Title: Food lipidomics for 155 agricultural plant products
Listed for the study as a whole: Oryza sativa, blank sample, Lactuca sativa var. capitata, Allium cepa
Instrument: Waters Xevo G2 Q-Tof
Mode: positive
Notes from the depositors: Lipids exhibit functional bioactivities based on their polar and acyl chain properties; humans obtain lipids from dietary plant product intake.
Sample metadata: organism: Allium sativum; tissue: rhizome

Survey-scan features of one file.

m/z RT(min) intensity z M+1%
190.9480 5.79 3.5e2 - -
279.1566 5.79 4.4e2 - -
338.3470 5.79 3.7e2 - -
156.1386 5.79 2.9e2 - -
183.1507 5.79 2.9e2 - -
716.5143 5.79 2.8e2 - -
759.5722 5.80 7.2e2 1 74
392.2878 5.80 3.8e2 - -
427.3882 5.80 3.7e2 - -
817.6308 5.80 3.1e2 - -
991.7389 5.80 3.0e2 - -
652.5833 5.80 2.4e2 - -
199.1680 5.81 2.6e2 - -
125.1100 5.81 2.3e2 - -
816.6535 5.81 5.6e2 - -
207.1598 5.82 4.6e2 - -
653.5946 5.82 2.5e2 - -
1031.7491 5.82 3.4e2 1 78
199.1812 5.82 2.3e2 - -
575.4959 5.83 5.9e2 - -
1052.7862 5.83 5.5e2 1 93
784.5895 5.83 5.1e2 - -
714.6336 5.83 5.1e2 - -
872.6362 5.83 5.0e2 - -
888.5743 5.83 2.4e2 - -
155.1182 5.83 7.2e2 - -
167.0351 5.83 6.3e2 - -
1057.7455 5.83 4.5e2 - -
760.5902 5.83 3.2e2 - -
690.5147 5.84 7.2e2 - -
692.6451 5.84 3.4e2 - -
816.6773 5.84 2.5e2 - -
575.5036 5.84 6.0e2 - -
679.4311 5.85 4.4e2 - -
847.7211 5.85 4.0e2 - -
156.1131 5.85 2.8e2 - -
802.6160 5.85 2.3e2 - -
759.5743 5.85 9.2e2 - -
679.4070 5.85 7.6e2 - -
692.6666 5.85 2.5e2 - -
